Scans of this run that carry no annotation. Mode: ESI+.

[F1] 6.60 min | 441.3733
[81.070, 59]
[95.086, 91]
[107.086, 46]
[109.102, 64]
[121.101, 58]
[123.117, 100]
[135.117, 45]
[137.133, 36]
[147.117, 31]
[149.133, 41]
[161.133, 30]
[245.190, 61]
[285.221, 41]
[303.232, 29]

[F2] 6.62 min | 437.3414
[64.019, 60]
[69.034, 50]
[69.070, 72]
[81.070, 52]
[95.086, 98]
[107.086, 49]
[109.101, 100]
[111.081, 53]
[121.101, 63]
[133.101, 53]
[135.117, 53]
[149.096, 61]
[159.117, 66]
[197.133, 60]

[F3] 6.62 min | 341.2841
[81.070, 96]
[93.070, 58]
[95.086, 100]
[107.086, 65]
[109.101, 70]
[119.086, 94]
[121.101, 74]
[123.117, 44]
[135.117, 53]
[149.132, 66]
[159.117, 61]
[163.148, 52]
[283.242, 70]
[323.273, 51]

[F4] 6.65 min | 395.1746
[57.070, 4]
[81.070, 3]
[98.097, 100]
[182.154, 17]
[311.117, 49]
[312.120, 4]

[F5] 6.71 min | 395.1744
[57.071, 4]
[98.097, 100]
[99.100, 4]
[182.154, 15]
[311.117, 52]
[312.120, 5]

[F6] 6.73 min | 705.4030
[347.096, 5]
[543.350, 95]
[544.353, 15]
[705.402, 100]

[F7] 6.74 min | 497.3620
[81.070, 34]
[95.086, 50]
[107.086, 40]
[109.101, 78]
[119.086, 48]
[121.101, 77]
[133.101, 49]
[135.117, 48]
[147.117, 81]
[159.117, 34]
[161.132, 35]
[173.132, 66]
[189.163, 39]
[233.153, 100]

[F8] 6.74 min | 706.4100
[347.094, 5]
[543.350, 100]
[544.353, 45]
[545.357, 5]
[706.405, 63]

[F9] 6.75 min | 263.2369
[57.071, 16]
[67.055, 60]
[69.071, 18]
[81.070, 98]
[83.086, 15]
[93.070, 21]
[95.086, 100]
[107.086, 18]
[109.101, 58]
[121.101, 22]
[123.117, 24]
[133.101, 18]
[245.226, 21]
[263.236, 28]

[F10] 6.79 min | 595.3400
[64.091, 7]
[480.216, 21]
[494.234, 5]
[495.240, 34]
[496.246, 23]
[497.250, 4]
[511.271, 74]
[512.275, 15]
[513.251, 5]
[513.285, 7]
[529.282, 100]
[530.285, 19]
[531.298, 50]
[532.300, 10]

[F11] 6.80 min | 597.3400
[481.219, 12]
[482.212, 23]
[496.240, 24]
[497.238, 40]
[498.244, 24]
[512.275, 34]
[513.268, 79]
[514.268, 20]
[515.252, 8]
[529.281, 9]
[530.286, 47]
[531.279, 100]
[532.293, 36]
[533.294, 46]

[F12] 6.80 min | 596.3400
[480.216, 26]
[481.218, 14]
[482.213, 10]
[495.240, 42]
[496.245, 42]
[497.243, 25]
[511.271, 74]
[512.275, 49]
[513.268, 45]
[529.282, 100]
[530.286, 61]
[531.289, 76]
[532.301, 31]
[533.294, 23]

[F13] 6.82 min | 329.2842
[81.070, 81]
[93.070, 49]
[95.086, 100]
[107.086, 60]
[109.101, 76]
[119.086, 49]
[121.101, 78]
[123.117, 36]
[133.101, 54]
[135.117, 47]
[147.117, 58]
[161.132, 66]
[163.148, 35]
[173.132, 37]

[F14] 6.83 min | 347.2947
[71.050, 41]
[81.070, 81]
[93.070, 52]
[95.086, 100]
[107.086, 82]
[109.101, 90]
[119.085, 56]
[121.101, 67]
[123.117, 45]
[133.101, 54]
[135.117, 81]
[147.117, 49]
[149.132, 45]
[161.132, 47]

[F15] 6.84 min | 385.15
[57.071, 6]
[69.071, 3]
[80.024, 12]
[81.071, 8]
[83.086, 3]
[93.070, 3]
[95.086, 8]
[148.086, 10]
[165.089, 6]
[215.141, 9]
[233.151, 30]
[273.028, 17]
[353.245, 100]
[354.249, 11]

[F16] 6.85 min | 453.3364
[95.086, 12]
[109.101, 13]
[119.086, 20]
[121.101, 45]
[133.101, 20]
[161.096, 37]
[175.148, 20]
[185.132, 32]
[189.164, 20]
[203.143, 58]
[213.127, 41]
[231.138, 100]
[233.154, 27]
[453.336, 16]

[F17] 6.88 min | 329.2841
[81.070, 82]
[93.070, 48]
[95.086, 100]
[107.086, 68]
[109.101, 79]
[119.086, 42]
[121.101, 84]
[133.101, 52]
[135.117, 68]
[147.117, 57]
[161.132, 58]
[175.148, 42]
[187.148, 39]
[189.163, 38]

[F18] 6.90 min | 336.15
[131.000, 22]
[140.984, 24]
[155.000, 24]
[157.016, 62]
[159.011, 24]
[169.016, 34]
[170.995, 46]
[174.990, 80]
[176.985, 35]
[185.011, 52]
[189.006, 100]
[191.000, 46]
[203.021, 26]
[225.042, 44]

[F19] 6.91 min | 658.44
[57.071, 2]
[69.071, 1]
[71.086, 2]
[87.045, 1]
[89.060, 7]
[93.070, 1]
[97.102, 1]
[107.086, 2]
[121.102, 4]
[403.249, 1]
[463.267, 31]
[464.270, 16]
[465.274, 1]
[658.438, 100]

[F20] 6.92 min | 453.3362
[95.086, 100]
[107.086, 76]
[109.102, 55]
[119.086, 55]
[121.102, 75]
[159.117, 60]
[171.117, 73]
[173.133, 59]
[185.133, 66]
[187.148, 60]
[239.179, 71]
[293.226, 88]
[311.237, 98]
[435.326, 65]

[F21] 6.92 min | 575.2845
[142.939, 4]
[239.087, 2]
[265.102, 2]
[455.334, 33]
[456.338, 6]
[471.331, 1]
[495.327, 10]
[575.284, 100]

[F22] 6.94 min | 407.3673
[69.070, 28]
[81.070, 66]
[95.086, 100]
[107.086, 35]
[109.101, 57]
[121.101, 40]
[123.117, 41]
[135.117, 41]
[137.132, 53]
[147.117, 35]
[149.132, 33]
[161.132, 30]
[189.164, 34]
[407.368, 33]

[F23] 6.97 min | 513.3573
[89.060, 8]
[95.086, 7]
[105.070, 8]
[109.102, 6]
[119.086, 8]
[121.101, 11]
[133.101, 9]
[137.096, 15]
[145.102, 6]
[147.117, 12]
[173.133, 21]
[191.144, 6]
[233.154, 100]
[234.157, 11]

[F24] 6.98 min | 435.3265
[95.086, 59]
[105.070, 91]
[107.086, 50]
[119.086, 57]
[121.101, 100]
[133.101, 57]
[145.101, 65]
[147.117, 63]
[159.117, 65]
[173.132, 70]
[187.148, 47]
[215.143, 55]
[229.159, 54]
[349.252, 55]

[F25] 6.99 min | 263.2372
[57.071, 15]
[67.055, 68]
[69.071, 21]
[81.070, 100]
[83.086, 21]
[93.070, 23]
[95.086, 94]
[107.086, 17]
[109.102, 59]
[121.101, 25]
[123.117, 24]
[133.101, 21]
[245.226, 19]
[263.237, 20]

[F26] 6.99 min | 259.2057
[69.071, 34]
[71.050, 24]
[85.065, 23]
[95.086, 20]
[119.086, 35]
[123.117, 27]
[133.101, 26]
[145.101, 28]
[159.117, 34]
[161.132, 27]
[175.148, 100]
[185.133, 21]
[201.164, 36]
[259.205, 36]

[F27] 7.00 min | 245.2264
[67.055, 38]
[81.070, 60]
[93.070, 51]
[95.086, 74]
[107.086, 49]
[109.101, 32]
[119.086, 45]
[121.101, 65]
[133.101, 79]
[147.117, 62]
[161.133, 87]
[163.148, 45]
[175.148, 52]
[245.226, 100]

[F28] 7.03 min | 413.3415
[57.071, 10]
[67.055, 8]
[69.070, 11]
[81.070, 64]
[95.086, 94]
[107.086, 13]
[109.101, 34]
[121.101, 15]
[123.117, 27]
[135.117, 15]
[137.132, 100]
[149.132, 11]
[161.132, 9]
[163.148, 11]

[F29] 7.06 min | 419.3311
[95.086, 75]
[107.086, 69]
[109.101, 93]
[119.086, 61]
[121.101, 64]
[133.101, 85]
[145.101, 68]
[147.117, 64]
[159.117, 90]
[173.133, 58]
[189.164, 67]
[199.148, 63]
[201.164, 97]
[419.330, 100]

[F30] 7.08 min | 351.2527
[81.070, 5]
[89.060, 5]
[93.070, 25]
[105.070, 6]
[107.086, 45]
[109.101, 5]
[119.086, 6]
[121.065, 15]
[133.101, 55]
[135.117, 20]
[161.096, 51]
[179.106, 100]
[180.110, 8]
[197.117, 5]

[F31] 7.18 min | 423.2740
[69.070, 41]
[81.070, 83]
[89.060, 42]
[93.070, 60]
[95.086, 100]
[107.086, 77]
[109.101, 66]
[119.086, 43]
[121.101, 52]
[133.101, 58]
[135.117, 56]
[147.117, 50]
[159.117, 40]
[173.132, 41]

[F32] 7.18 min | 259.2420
[69.070, 37]
[81.070, 52]
[95.086, 78]
[107.086, 53]
[109.101, 74]
[121.101, 53]
[123.117, 44]
[135.117, 49]
[149.132, 74]
[163.148, 100]
[189.164, 57]
[191.179, 36]
[203.179, 54]
[259.242, 86]

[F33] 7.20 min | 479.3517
[63.977, 62]
[69.070, 97]
[81.070, 41]
[95.086, 80]
[107.086, 34]
[109.101, 100]
[111.081, 31]
[121.101, 37]
[137.096, 32]
[145.101, 44]
[159.117, 36]
[185.133, 29]
[187.036, 33]
[267.174, 42]

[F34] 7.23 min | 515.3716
[57.071, 3]
[65.890, 4]
[80.024, 4]
[81.070, 4]
[109.063, 3]
[137.057, 13]
[151.073, 4]
[195.099, 7]
[209.114, 15]
[347.219, 100]
[348.221, 14]
[429.298, 12]
[483.343, 10]
[497.358, 8]

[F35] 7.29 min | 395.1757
[57.070, 3]
[81.070, 3]
[95.086, 3]
[98.097, 100]
[99.100, 4]
[182.154, 18]
[311.117, 49]
[312.120, 5]

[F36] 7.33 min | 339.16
[132.996, 15]
[159.011, 24]
[167.016, 16]
[169.032, 22]
[171.011, 23]
[172.991, 27]
[173.027, 20]
[176.985, 53]
[187.006, 40]
[189.006, 21]
[191.001, 100]
[201.022, 21]
[205.017, 21]
[227.037, 18]

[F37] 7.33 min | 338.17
[131.000, 23]
[157.016, 26]
[167.036, 22]
[169.016, 21]
[170.995, 35]
[171.031, 20]
[174.990, 61]
[176.985, 23]
[185.011, 46]
[187.006, 19]
[189.006, 100]
[191.001, 45]
[199.026, 19]
[203.021, 24]

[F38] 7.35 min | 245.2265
[81.070, 46]
[95.086, 56]
[107.086, 37]
[109.102, 38]
[119.086, 48]
[121.101, 49]
[133.101, 59]
[147.117, 51]
[149.133, 37]
[161.133, 53]
[163.148, 42]
[175.148, 52]
[189.164, 44]
[245.226, 100]

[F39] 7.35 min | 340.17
[132.996, 17]
[159.011, 19]
[169.032, 17]
[171.011, 22]
[172.991, 20]
[173.027, 16]
[176.985, 56]
[185.027, 15]
[187.006, 34]
[191.001, 100]
[201.022, 18]
[203.001, 14]
[205.017, 26]
[227.037, 15]

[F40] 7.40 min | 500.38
[126.065, 11]
[193.121, 7]
[194.128, 31]
[195.132, 7]
[261.182, 9]
[313.215, 6]
[347.256, 19]
[348.258, 9]
[399.286, 84]
[400.290, 45]
[467.349, 100]
[468.353, 65]
[469.355, 9]
[500.377, 16]

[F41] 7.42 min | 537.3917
[80.024, 16]
[81.070, 5]
[89.060, 6]
[109.101, 5]
[148.086, 10]
[245.150, 9]
[285.182, 66]
[286.185, 11]
[353.244, 6]
[385.270, 15]
[437.302, 15]
[505.365, 100]
[506.368, 26]
[537.396, 33]

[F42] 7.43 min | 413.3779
[57.071, 25]
[69.070, 32]
[81.070, 81]
[95.086, 100]
[107.086, 42]
[109.101, 66]
[121.101, 37]
[123.117, 41]
[135.117, 34]
[137.132, 44]
[147.117, 30]
[149.133, 31]
[159.117, 38]
[161.132, 31]

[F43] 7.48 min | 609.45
[63.894, 48]
[67.055, 74]
[69.070, 54]
[79.055, 55]
[81.070, 100]
[93.070, 57]
[95.086, 90]
[107.086, 61]
[109.101, 65]
[119.086, 45]
[121.101, 47]
[133.101, 40]
[145.101, 40]
[159.117, 42]

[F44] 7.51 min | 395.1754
[57.071, 4]
[81.070, 4]
[95.086, 5]
[98.097, 100]
[99.100, 3]
[109.101, 4]
[159.117, 3]
[182.154, 17]
[311.117, 52]
[312.120, 5]

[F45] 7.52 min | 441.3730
[57.071, 26]
[71.086, 20]
[81.070, 37]
[95.086, 51]
[101.060, 26]
[107.086, 26]
[109.102, 42]
[111.044, 30]
[121.101, 21]
[135.117, 24]
[147.117, 21]
[161.132, 20]
[177.164, 32]
[219.174, 100]

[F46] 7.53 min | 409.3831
[81.070, 44]
[95.086, 100]
[107.086, 27]
[109.101, 86]
[121.101, 46]
[123.117, 40]
[135.117, 29]
[137.133, 44]
[149.132, 35]
[161.132, 18]
[163.148, 32]
[189.164, 18]
[191.179, 19]
[257.226, 18]

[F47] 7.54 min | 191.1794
[55.055, 11]
[69.070, 30]
[81.070, 14]
[83.086, 18]
[93.070, 24]
[95.086, 83]
[97.102, 12]
[107.086, 46]
[109.101, 44]
[121.101, 94]
[123.117, 7]
[135.117, 79]
[149.133, 17]
[191.179, 100]

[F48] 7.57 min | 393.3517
[81.070, 70]
[95.086, 100]
[107.086, 47]
[109.101, 84]
[121.101, 70]
[123.117, 59]
[135.117, 64]
[147.117, 46]
[149.132, 72]
[161.132, 52]
[163.148, 49]
[175.148, 62]
[189.164, 45]
[393.351, 66]

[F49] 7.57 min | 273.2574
[69.070, 51]
[81.070, 89]
[95.086, 100]
[107.086, 65]
[109.101, 96]
[121.101, 67]
[123.117, 61]
[135.117, 53]
[147.117, 37]
[149.132, 75]
[161.132, 49]
[163.148, 58]
[217.195, 41]
[273.257, 47]

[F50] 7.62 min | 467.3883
[81.070, 40]
[95.086, 73]
[107.086, 46]
[109.101, 58]
[119.086, 34]
[121.101, 59]
[123.117, 35]
[133.101, 32]
[135.117, 53]
[147.117, 43]
[161.132, 42]
[189.163, 35]
[203.179, 100]
[217.195, 36]

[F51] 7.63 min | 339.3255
[55.055, 34]
[57.071, 100]
[69.070, 93]
[71.086, 80]
[81.070, 68]
[83.086, 82]
[85.102, 40]
[93.070, 31]
[95.086, 74]
[97.101, 67]
[107.086, 37]
[109.101, 43]
[121.101, 48]
[135.117, 38]

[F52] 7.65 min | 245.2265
[81.070, 37]
[95.086, 62]
[107.086, 33]
[109.101, 75]
[121.101, 56]
[123.117, 99]
[135.117, 43]
[137.132, 25]
[149.133, 34]
[161.133, 26]
[163.148, 47]
[175.148, 57]
[189.164, 38]
[245.226, 100]

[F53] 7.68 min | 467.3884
[63.999, 40]
[81.070, 57]
[95.086, 100]
[107.086, 52]
[109.101, 78]
[119.086, 40]
[121.101, 72]
[123.117, 49]
[133.101, 40]
[135.117, 62]
[147.117, 48]
[149.132, 35]
[161.132, 37]
[203.179, 91]

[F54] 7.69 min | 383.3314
[57.071, 23]
[81.070, 90]
[95.086, 100]
[107.086, 32]
[109.101, 61]
[119.085, 24]
[121.101, 32]
[123.117, 38]
[133.101, 23]
[135.117, 30]
[137.132, 99]
[149.132, 28]
[159.117, 25]
[161.132, 29]

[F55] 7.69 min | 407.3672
[81.070, 78]
[95.086, 100]
[107.086, 61]
[109.101, 93]
[119.086, 45]
[121.101, 67]
[123.117, 47]
[133.101, 50]
[135.117, 47]
[137.132, 41]
[147.117, 53]
[149.132, 39]
[161.132, 38]
[189.164, 36]

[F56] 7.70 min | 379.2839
[57.071, 6]
[81.070, 4]
[93.070, 18]
[105.070, 5]
[107.086, 37]
[109.101, 6]
[119.085, 5]
[121.065, 12]
[133.101, 50]
[135.117, 24]
[161.096, 49]
[179.107, 100]
[180.110, 6]
[197.117, 7]

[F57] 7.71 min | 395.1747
[57.071, 4]
[69.070, 4]
[81.070, 4]
[95.086, 5]
[98.097, 100]
[116.972, 5]
[158.995, 5]
[173.010, 7]
[174.990, 8]
[177.006, 5]
[182.154, 15]
[189.005, 8]
[311.117, 47]
[312.120, 4]

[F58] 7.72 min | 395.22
[98.097, 100]
[116.972, 22]
[116.985, 13]
[145.016, 14]
[158.995, 25]
[170.995, 12]
[173.011, 36]
[174.990, 37]
[177.006, 22]
[182.154, 15]
[185.011, 13]
[187.026, 11]
[189.006, 43]
[311.117, 46]

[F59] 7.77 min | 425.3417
[81.070, 73]
[85.065, 56]
[95.086, 66]
[107.086, 42]
[109.101, 51]
[121.101, 100]
[133.101, 59]
[135.117, 45]
[147.117, 36]
[159.117, 45]
[161.132, 38]
[175.148, 51]
[201.164, 45]
[295.242, 60]

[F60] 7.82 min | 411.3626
[81.070, 59]
[85.065, 17]
[95.086, 100]
[107.086, 19]
[109.102, 43]
[121.102, 24]
[123.117, 35]
[133.101, 14]
[135.117, 25]
[137.133, 94]
[147.117, 15]
[149.133, 19]
[161.133, 12]
[191.180, 14]

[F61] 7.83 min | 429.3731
[81.070, 39]
[95.086, 100]
[107.086, 43]
[109.102, 58]
[121.101, 49]
[123.117, 33]
[133.101, 42]
[135.117, 46]
[147.117, 36]
[149.133, 40]
[163.148, 32]
[189.164, 35]
[191.179, 56]
[311.294, 39]

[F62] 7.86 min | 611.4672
[67.055, 32]
[81.070, 46]
[93.070, 32]
[95.086, 44]
[107.086, 25]
[109.101, 25]
[119.086, 23]
[121.101, 24]
[133.101, 24]
[145.101, 19]
[147.117, 20]
[159.117, 19]
[283.263, 100]
[284.266, 20]

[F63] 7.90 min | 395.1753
[57.071, 4]
[81.070, 4]
[95.086, 4]
[98.097, 100]
[99.100, 4]
[109.101, 3]
[182.154, 16]
[311.117, 50]
[312.120, 6]

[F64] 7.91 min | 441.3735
[63.916, 35]
[69.071, 57]
[81.070, 86]
[93.070, 47]
[95.086, 100]
[107.086, 64]
[109.101, 96]
[119.086, 36]
[121.101, 59]
[123.117, 40]
[135.117, 45]
[147.117, 40]
[149.132, 38]
[165.091, 49]

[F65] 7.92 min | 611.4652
[67.055, 69]
[81.070, 91]
[93.070, 68]
[95.086, 100]
[105.070, 47]
[107.086, 63]
[109.102, 83]
[119.086, 68]
[121.101, 63]
[133.101, 59]
[135.117, 88]
[145.101, 47]
[147.117, 50]
[283.263, 54]

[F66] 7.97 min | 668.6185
[57.071, 5]
[60.045, 3]
[71.086, 4]
[81.070, 3]
[83.086, 3]
[95.086, 4]
[283.263, 99]
[284.266, 9]
[311.294, 100]
[312.298, 10]

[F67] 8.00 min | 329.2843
[69.071, 42]
[81.070, 78]
[93.070, 46]
[95.086, 91]
[107.086, 49]
[109.102, 100]
[119.086, 44]
[121.101, 47]
[123.117, 48]
[133.101, 35]
[135.117, 35]
[147.117, 35]
[149.133, 44]
[163.148, 35]

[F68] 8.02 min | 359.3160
[55.055, 10]
[57.034, 7]
[57.071, 100]
[67.055, 22]
[69.071, 20]
[71.086, 84]
[81.071, 34]
[83.086, 24]
[85.102, 51]
[95.086, 55]
[97.102, 20]
[109.102, 26]
[111.117, 6]
[123.117, 9]

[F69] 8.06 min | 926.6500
[925.643, 100]
[926.647, 99]

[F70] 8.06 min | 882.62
[881.618, 100]
[882.621, 96]

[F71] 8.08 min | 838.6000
[837.591, 100]
[838.595, 94]

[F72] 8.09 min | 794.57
[64.118, 3]
[794.567, 100]

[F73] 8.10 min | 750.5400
[749.539, 100]
[750.542, 77]

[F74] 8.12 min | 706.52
[705.512, 100]
[706.515, 89]

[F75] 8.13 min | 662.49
[661.486, 100]
[662.490, 89]

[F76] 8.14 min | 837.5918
[837.591, 100]

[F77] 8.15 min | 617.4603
[617.461, 100]

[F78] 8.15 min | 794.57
[81.071, 1]
[93.070, 1]
[107.086, 1]
[109.102, 1]
[121.102, 1]
[151.075, 1]
[161.133, 1]
[333.290, 1]
[794.568, 100]

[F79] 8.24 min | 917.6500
[81.070, 4]
[89.060, 23]
[133.086, 5]
[161.057, 5]
[177.088, 10]
[229.120, 15]
[243.135, 4]
[245.151, 12]
[297.182, 5]
[311.294, 100]
[313.213, 6]
[327.192, 6]
[345.202, 5]
[381.276, 6]

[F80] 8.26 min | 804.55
[171.005, 19]
[189.016, 31]
[301.141, 74]
[302.145, 19]
[413.266, 100]
[414.270, 44]
[415.272, 5]

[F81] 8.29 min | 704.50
[89.060, 1]
[419.226, 4]
[420.227, 1]
[704.500, 100]

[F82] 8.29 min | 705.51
[419.225, 1]
[420.227, 2]
[705.507, 100]

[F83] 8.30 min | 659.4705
[375.198, 3]
[376.203, 1]
[659.470, 100]

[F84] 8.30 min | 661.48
[67.055, 1]
[79.055, 1]
[81.070, 1]
[93.070, 1]
[95.086, 1]
[375.199, 2]
[376.202, 1]
[661.481, 100]

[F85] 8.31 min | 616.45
[331.172, 3]
[332.176, 1]
[616.448, 100]

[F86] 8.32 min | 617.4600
[63.923, 1]
[63.927, 2]
[81.070, 1]
[95.086, 1]
[107.086, 1]
[121.102, 1]
[331.173, 2]
[332.176, 2]
[617.455, 100]

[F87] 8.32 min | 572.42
[287.146, 4]
[288.150, 1]
[572.422, 100]

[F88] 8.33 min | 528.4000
[63.875, 2]
[243.120, 3]
[528.395, 100]

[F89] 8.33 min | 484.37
[64.095, 2]
[199.094, 1]
[484.369, 100]

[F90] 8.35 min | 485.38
[65.883, 1]
[485.379, 100]

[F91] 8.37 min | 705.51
[704.499, 25]
[705.511, 100]

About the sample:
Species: Euphorbiaceae
Mass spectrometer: Q-Exactive Plus
Preparation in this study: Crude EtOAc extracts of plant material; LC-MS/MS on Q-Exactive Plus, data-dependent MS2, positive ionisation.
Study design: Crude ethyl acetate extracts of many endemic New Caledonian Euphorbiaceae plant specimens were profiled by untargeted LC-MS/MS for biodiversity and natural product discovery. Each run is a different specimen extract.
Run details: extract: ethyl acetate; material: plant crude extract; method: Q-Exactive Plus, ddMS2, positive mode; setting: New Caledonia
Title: New Caledonian Euphorbiaceae part2
MassIVE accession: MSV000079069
